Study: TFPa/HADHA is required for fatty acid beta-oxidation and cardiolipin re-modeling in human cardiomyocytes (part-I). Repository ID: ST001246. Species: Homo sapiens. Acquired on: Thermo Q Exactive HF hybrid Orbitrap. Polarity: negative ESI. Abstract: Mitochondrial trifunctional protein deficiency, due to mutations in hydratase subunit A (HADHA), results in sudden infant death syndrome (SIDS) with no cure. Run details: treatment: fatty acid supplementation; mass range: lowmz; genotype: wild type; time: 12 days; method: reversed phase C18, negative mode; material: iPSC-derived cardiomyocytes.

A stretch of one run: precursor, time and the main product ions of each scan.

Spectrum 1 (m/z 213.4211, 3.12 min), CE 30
92.049 24
93.053 20
136.043 13
141.000 13
142.004 26
146.097 18
147.100 51
148.112 35
149.116 100
157.015 11

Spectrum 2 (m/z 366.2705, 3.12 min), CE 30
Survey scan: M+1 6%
283.264 11
284.268 100
366.270 24

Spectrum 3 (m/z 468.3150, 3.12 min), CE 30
283.264 100

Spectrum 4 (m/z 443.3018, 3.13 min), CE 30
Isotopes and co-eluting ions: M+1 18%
95.902 77
107.864 74
108.871 74
160.892 100

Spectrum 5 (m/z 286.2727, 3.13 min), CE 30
286.235 1
286.273 100

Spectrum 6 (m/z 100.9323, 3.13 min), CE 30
99.925 53
100.932 100

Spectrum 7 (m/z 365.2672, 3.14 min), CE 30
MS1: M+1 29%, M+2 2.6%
283.264 100
365.267 24

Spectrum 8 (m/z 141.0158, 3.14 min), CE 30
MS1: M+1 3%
80.597 24
141.019 100

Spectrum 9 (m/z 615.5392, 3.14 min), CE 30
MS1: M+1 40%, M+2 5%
283.264 100

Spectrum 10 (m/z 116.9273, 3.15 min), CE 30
99.925 21
116.927 100

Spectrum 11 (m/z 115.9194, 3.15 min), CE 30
89.013 32
99.925 32
115.920 100

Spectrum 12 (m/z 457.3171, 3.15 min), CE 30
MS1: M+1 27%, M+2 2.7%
73.682 16
74.279 17
81.075 17
81.606 15
113.666 17
118.461 16
169.276 19
201.933 16
215.643 100
289.607 18

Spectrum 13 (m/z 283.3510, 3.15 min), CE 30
70.814 100

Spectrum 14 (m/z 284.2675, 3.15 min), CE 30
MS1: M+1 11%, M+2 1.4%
71.065 1
71.070 1
284.268 100

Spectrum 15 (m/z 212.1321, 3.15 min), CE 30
92.049 26
134.027 6
136.043 21
141.000 32
146.097 49
148.112 100
156.011 21

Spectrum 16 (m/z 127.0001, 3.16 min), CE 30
83.668 100

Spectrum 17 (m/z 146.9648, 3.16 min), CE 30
88.519 100
109.689 88
111.320 93
117.843 86
118.757 100

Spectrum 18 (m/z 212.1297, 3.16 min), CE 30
92.049 28
136.043 20
141.000 28
146.096 39
148.112 100
156.012 18

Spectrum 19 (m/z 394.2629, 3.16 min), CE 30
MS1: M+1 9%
158.974 97
193.813 93
267.894 100

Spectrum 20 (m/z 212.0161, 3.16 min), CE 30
92.049 27
136.043 22
141.000 32
146.096 45
148.112 100
156.012 19

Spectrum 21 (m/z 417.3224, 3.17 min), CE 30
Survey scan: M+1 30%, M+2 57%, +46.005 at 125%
100.742 59
105.901 73
114.394 66
128.418 66
200.465 68
220.312 100
268.834 71
278.109 85

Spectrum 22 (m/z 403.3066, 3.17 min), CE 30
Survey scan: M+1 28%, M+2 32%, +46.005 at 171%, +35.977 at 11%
80.054 12
116.971 18
220.216 21
264.157 13
315.392 14
331.267 27
403.308 100

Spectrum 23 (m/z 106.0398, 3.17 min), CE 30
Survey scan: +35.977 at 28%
92.235 3
106.040 100

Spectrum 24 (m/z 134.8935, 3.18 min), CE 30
74.038 2
83.069 2
134.894 100

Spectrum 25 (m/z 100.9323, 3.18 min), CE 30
82.051 1
100.932 100

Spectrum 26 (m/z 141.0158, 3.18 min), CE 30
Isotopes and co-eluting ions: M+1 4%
89.269 71
141.019 100

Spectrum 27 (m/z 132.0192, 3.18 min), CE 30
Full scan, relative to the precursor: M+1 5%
77.013 100
91.029 50

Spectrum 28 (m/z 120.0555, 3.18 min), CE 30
77.190 6
120.056 100

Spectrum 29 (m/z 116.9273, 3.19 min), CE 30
90.008 2
99.925 23
116.927 100

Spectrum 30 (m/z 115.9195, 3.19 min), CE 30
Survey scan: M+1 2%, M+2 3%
89.013 35
99.925 28
115.919 100
